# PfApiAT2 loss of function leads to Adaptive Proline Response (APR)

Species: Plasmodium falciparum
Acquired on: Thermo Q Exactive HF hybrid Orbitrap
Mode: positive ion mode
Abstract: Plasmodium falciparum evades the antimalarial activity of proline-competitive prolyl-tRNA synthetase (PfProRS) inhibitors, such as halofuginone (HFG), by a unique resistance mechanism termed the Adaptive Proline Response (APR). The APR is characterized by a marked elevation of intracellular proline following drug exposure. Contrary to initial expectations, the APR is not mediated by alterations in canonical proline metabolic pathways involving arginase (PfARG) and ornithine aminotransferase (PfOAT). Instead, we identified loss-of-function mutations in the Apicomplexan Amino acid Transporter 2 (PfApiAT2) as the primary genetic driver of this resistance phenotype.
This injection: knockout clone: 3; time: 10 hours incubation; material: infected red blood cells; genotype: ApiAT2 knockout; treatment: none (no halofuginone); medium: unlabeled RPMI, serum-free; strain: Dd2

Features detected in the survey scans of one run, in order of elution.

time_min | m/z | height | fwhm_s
13.92 | 754.596 | 3.2e5 | 6
13.92 | 740.185 | 3.2e5 | 4
13.92 | 756.794 | 2.9e5 | 2
13.92 | 720.046 | 2.9e5 | 3
13.92 | 719.384 | 2.8e5 | 3
13.93 | 721.142 | 2.2e6 | 9
13.93 | 721.572 | 9.3e5 | 3
13.93 | 794.519 | 5.8e5 | 3
13.93 | 756.399 | 5.4e5 | 6
13.93 | 722.237 | 4.0e5 | 6
13.93 | 756.690 | 4.0e5 | 3
13.93 | 631.251 | 3.5e5 | 7
13.93 | 721.095 | 1.9e6 | 6
13.93 | 756.999 | 7.5e5 | 3
13.93 | 798.211 | 6.1e5 | 2
13.93 | 754.996 | 5.5e5 | 1
13.93 | 722.429 | 4.4e5 | 5
13.93 | 758.299 | 4.3e5 | 4
13.93 | 799.314 | 4.3e5 | 5
13.93 | 758.598 | 3.5e5 | 8
13.93 | 720.290 | 3.4e5 | 5
13.93 | 795.104 | 3.3e5 | 5
13.93 | 755.798 | 3.1e5 | 3
13.93 | 759.196 | 3.1e5 | 1
13.93 | 689.499 | 2.9e5 | 5
13.94 | 658.697 | 1.4e6 | 2
13.94 | 755.099 | 5.6e5 | 4
13.94 | 631.169 | 5.2e5 | 3
13.94 | 754.896 | 4.9e5 | 2
13.94 | 794.159 | 4.9e5 | 3
13.94 | 795.314 | 4.7e5 | 1
13.94 | 794.627 | 4.5e5 | 2
13.94 | 793.470 | 3.4e5 | 2
13.94 | 757.499 | 1.9e6 | 8
13.94 | 756.548 | 1.1e6 | 3
13.94 | 794.468 | 5.2e5 | 8
13.94 | 754.445 | 4.6e5 | 4
13.94 | 658.915 | 4.0e5 | 5
13.94 | 798.049 | 3.3e5 | 1
13.94 | 793.046 | 3.0e5 | 3
13.94 | 755.646 | 3.0e5 | 2
13.95 | 757.449 | 2.8e6 | 12
13.95 | 757.099 | 2.2e6 | 11
13.95 | 688.637 | 1.8e6 | 4
13.95 | 688.364 | 1.2e6 | 3
13.95 | 796.104 | 6.8e5 | 3
13.95 | 756.645 | 6.6e5 | 4
13.95 | 755.248 | 6.1e5 | 2
13.95 | 799.577 | 3.0e5 | 3
13.95 | 688.409 | 1.9e6 | 2
13.95 | 720.522 | 6.8e5 | 2
13.95 | 796.366 | 5.2e5 | 3
13.95 | 687.768 | 4.3e5 | 3
13.95 | 719.094 | 3.7e5 | 6
13.95 | 796.579 | 3.3e5 | 3
13.96 | 796.946 | 2.9e6 | 8
13.96 | 794.575 | 4.9e5 | 3
13.96 | 631.376 | 3.4e5 | 3
13.96 | 798.682 | 3.3e5 | 2
13.96 | 799.421 | 3.1e5 | 4
13.96 | 797.315 | 2.2e6 | 12
13.96 | 796.157 | 6.8e5 | 4
13.96 | 796.420 | 6.1e5 | 6
13.96 | 795.680 | 3.9e5 | 5
13.96 | 756.748 | 3.5e5 | 3
13.96 | 798.997 | 3.2e5 | 2
13.96 | 757.798 | 3.1e5 | 3
13.96 | 719.570 | 3.0e5 | 3
13.96 | 795.945 | 3.0e5 | 6
13.96 | 658.567 | 7.2e5 | 4
13.96 | 755.297 | 4.1e5 | 8
13.96 | 756.051 | 3.3e5 | 2
13.96 | 793.836 | 3.2e5 | 2
13.96 | 754.547 | 3.2e5 | 6
13.96 | 718.664 | 2.8e5 | 6
13.97 | 756.449 | 9.5e5 | 1
13.97 | 658.785 | 8.6e5 | 1
13.97 | 794.840 | 6.2e5 | 3
13.97 | 796.314 | 5.7e5 | 6
13.97 | 757.700 | 4.4e5 | 3
13.97 | 658.827 | 5.9e5 | 2
13.97 | 756.248 | 5.9e5 | 7
13.97 | 720.476 | 5.5e5 | 8
13.97 | 754.499 | 5.4e5 | 3
13.97 | 794.681 | 5.2e5 | 4
13.97 | 687.726 | 3.8e5 | 3
13.97 | 689.453 | 3.6e5 | 3
13.97 | 718.521 | 3.5e5 | 4
13.98 | 756.399 | 6.9e5 | 3
13.98 | 720.714 | 4.6e5 | 7
13.98 | 755.544 | 3.2e5 | 6
13.98 | 793.414 | 2.8e5 | 2
13.98 | 757.549 | 1.7e6 | 4
13.98 | 631.335 | 8.4e5 | 1
13.98 | 720.570 | 6.6e5 | 2
13.98 | 755.848 | 4.4e5 | 2
13.98 | 687.817 | 3.2e5 | 5
13.98 | 795.047 | 3.1e5 | 5
13.98 | 796.630 | 2.9e5 | 7
13.99 | 720.998 | 6.9e5 | 4
13.99 | 798.365 | 5.6e5 | 4
13.99 | 658.871 | 5.2e5 | 2
13.99 | 795.419 | 4.6e5 | 5
13.99 | 754.354 | 3.9e5 | 2
13.99 | 719.046 | 3.8e5 | 2
13.99 | 796.736 | 3.6e5 | 7
13.99 | 793.152 | 3.3e5 | 3
13.99 | 793.367 | 2.9e5 | 4
13.99 | 658.609 | 1.2e6 | 2
13.99 | 688.318 | 1.1e6 | 3
13.99 | 721.621 | 8.0e5 | 4
13.99 | 658.480 | 6.9e5 | 6
13.99 | 794.893 | 6.1e5 | 4
13.99 | 757.751 | 5.3e5 | 2
13.99 | 755.047 | 5.1e5 | 2
13.99 | 720.378 | 4.5e5 | 7
13.99 | 756.195 | 3.8e5 | 3
13.99 | 795.576 | 3.7e5 | 1
14.00 | 757.599 | 1.5e6 | 4
14.00 | 796.841 | 1.5e6 | 4
14.00 | 797.421 | 1.2e6 | 6
14.00 | 796.789 | 8.6e5 | 10
14.00 | 757.650 | 7.9e5 | 1
14.00 | 797.526 | 6.4e5 | 3
14.00 | 796.050 | 5.7e5 | 4
14.00 | 794.733 | 5.6e5 | 4
14.00 | 718.473 | 4.6e5 | 3
14.00 | 794.054 | 4.2e5 | 7
14.00 | 793.947 | 4.0e5 | 4
14.00 | 798.051 | 3.9e5 | 2
14.00 | 722.664 | 3.2e5 | 4
14.00 | 686.635 | 2.9e5 | 5
14.00 | 688.682 | 1.6e6 | 2
14.00 | 719.189 | 6.5e5 | 2
14.00 | 794.318 | 6.0e5 | 2
14.00 | 794.418 | 4.7e5 | 2
14.00 | 794.110 | 4.7e5 | 2
14.00 | 718.998 | 4.6e5 | 5
14.00 | 718.427 | 4.3e5 | 2
14.00 | 755.948 | 4.0e5 | 1
14.00 | 720.329 | 4.0e5 | 3
14.00 | 797.684 | 3.5e5 | 1
14.00 | 688.274 | 3.4e5 | 2
14.00 | 755.403 | 3.1e5 | 2
14.00 | 794.168 | 2.8e5 | 2
14.01 | 758.499 | 7.2e5 | 2
14.01 | 755.798 | 3.2e5 | 2
14.01 | 688.499 | 2.7e6 | 4
14.01 | 756.495 | 1.1e6 | 1
14.01 | 758.299 | 7.4e5 | 2
14.01 | 720.428 | 7.1e5 | 4
14.01 | 797.578 | 4.4e5 | 8
14.01 | 794.626 | 4.4e5 | 3
14.01 | 719.380 | 4.1e5 | 3
14.01 | 755.343 | 3.7e5 | 3
14.01 | 755.096 | 3.5e5 | 5
14.01 | 721.048 | 1.2e6 | 5
14.01 | 687.818 | 4.9e5 | 1
14.01 | 756.951 | 4.0e5 | 1
14.01 | 719.142 | 3.9e5 | 2
14.01 | 720.619 | 3.6e5 | 7
14.01 | 753.545 | 3.6e5 | 4
14.01 | 686.592 | 3.5e5 | 2
14.01 | 718.329 | 3.0e5 | 8
14.02 | 721.381 | 2.9e6 | 11
14.02 | 719.236 | 5.8e5 | 5
14.02 | 757.648 | 5.8e5 | 3
14.02 | 756.297 | 5.8e5 | 2
14.02 | 794.571 | 5.5e5 | 5
14.02 | 722.284 | 5.5e5 | 4
14.02 | 756.700 | 5.4e5 | 2
14.02 | 795.997 | 4.9e5 | 1
14.02 | 688.910 | 4.6e5 | 4
14.02 | 754.245 | 4.4e5 | 5
14.02 | 720.762 | 4.0e5 | 5
14.02 | 754.345 | 3.8e5 | 2
14.02 | 798.631 | 3.6e5 | 1
14.02 | 686.543 | 3.4e5 | 2
14.02 | 721.429 | 2.5e6 | 11
14.02 | 756.552 | 7.4e5 | 3
14.02 | 796.367 | 6.8e5 | 2
14.02 | 755.147 | 4.5e5 | 2
14.02 | 796.108 | 3.1e5 | 1
14.03 | 797.262 | 2.7e6 | 15
14.03 | 721.525 | 1.3e6 | 2
14.03 | 688.364 | 9.2e5 | 7
14.03 | 794.366 | 7.5e5 | 4
14.03 | 720.571 | 6.6e5 | 2
14.03 | 722.474 | 4.8e5 | 6
14.03 | 722.195 | 4.6e5 | 2
14.03 | 754.445 | 4.0e5 | 2
14.03 | 795.313 | 3.3e5 | 5
14.03 | 794.520 | 2.9e5 | 3
14.03 | 688.545 | 2.0e6 | 11
14.03 | 755.048 | 8.6e5 | 1
14.03 | 796.261 | 8.3e5 | 2
14.03 | 688.819 | 8.1e5 | 2
14.03 | 752.695 | 5.8e5 | 1
14.03 | 799.259 | 5.2e5 | 1
14.03 | 717.569 | 5.0e5 | 3
